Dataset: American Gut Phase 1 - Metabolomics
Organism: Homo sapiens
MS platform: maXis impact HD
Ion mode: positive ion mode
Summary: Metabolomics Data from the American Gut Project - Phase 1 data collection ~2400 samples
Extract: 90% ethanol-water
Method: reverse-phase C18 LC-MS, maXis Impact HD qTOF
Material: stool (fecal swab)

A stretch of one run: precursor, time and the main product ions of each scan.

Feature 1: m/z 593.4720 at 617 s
mz,intensity
175.1343,7
226.0746,6
254.2830,8
340.2855,7
357.0273,9
434.3059,9
447.2804,6
479.3250,8
590.0668,10
590.3610,7
591.3729,5
591.5043,6
591.5802,16
593.4700,100

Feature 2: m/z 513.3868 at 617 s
mz,intensity
89.0632,62
112.1166,85
140.9698,92
205.1147,80
253.9150,100
322.9938,55
370.3617,40
422.9413,42
447.9066,55
453.2644,45
471.0017,83
474.9915,58
510.9836,62
511.2454,72
511.3326,97
511.3874,75

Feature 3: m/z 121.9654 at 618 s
mz,intensity
80.9382,4
82.0671,10
106.0686,4
121.9657,100

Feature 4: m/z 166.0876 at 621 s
mz,intensity
81.0483,8
83.0617,10
108.0475,4
108.0847,6
110.0714,5
124.0866,100
125.0808,7
138.0938,5
148.0818,4
149.0718,3
150.0661,4

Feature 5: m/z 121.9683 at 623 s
mz,intensity
80.9403,24
106.0644,21
121.9664,100

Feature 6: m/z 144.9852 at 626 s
mz,intensity
103.9527,4
121.9665,100
131.9619,26
144.9825,38

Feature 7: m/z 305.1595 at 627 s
mz,intensity
87.9791,9
91.0566,6
140.0712,4
151.0067,5
155.9608,3
168.0166,6
168.0385,10
188.0776,3
190.0194,27
193.1451,3
212.2372,7
237.0188,3
257.9882,4
258.0188,4
262.1288,3
303.1436,12
303.1770,5
305.1558,100

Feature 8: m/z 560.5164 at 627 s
mz,intensity
147.0167,18
190.0218,12
295.9875,13
302.1310,14
345.9280,24
357.0161,14
362.9429,21
386.2763,10
405.9162,13
457.2747,10
479.3276,20
495.3338,13
501.2741,11
514.3986,13
515.3121,12
557.4590,15
558.2949,21
560.5225,100

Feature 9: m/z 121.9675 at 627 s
mz,intensity
80.9391,13
82.0678,11
121.9652,100

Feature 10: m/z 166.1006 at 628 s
mz,intensity
83.0615,5
84.0446,9
85.0454,4
123.0801,4
124.0465,4
124.0875,84
125.0718,10
148.0862,3
166.0984,100

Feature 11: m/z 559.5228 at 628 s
mz,intensity
90.9786,2
189.9988,2
218.9201,2
242.2900,4
244.9156,3
284.2953,2
305.1796,3
308.9328,2
323.1482,2
324.8838,3
346.2397,3
414.9887,2
458.2207,2
481.1874,3
513.3932,2
518.9983,2
529.1049,2
552.8161,3
556.3544,2
557.3557,4
557.9761,2
559.5182,100

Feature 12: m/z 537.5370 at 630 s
mz,intensity
101.0731,5
124.0009,4
142.9763,5
151.0164,3
185.1222,3
221.1300,4
233.0256,6
254.1977,3
268.9614,5
281.2624,3
281.2979,23
282.2807,100
283.2848,28
299.3081,22
310.3499,4
368.9990,4
403.0471,4
436.9456,3
473.2212,3
478.2461,4
479.3242,5
537.5397,89
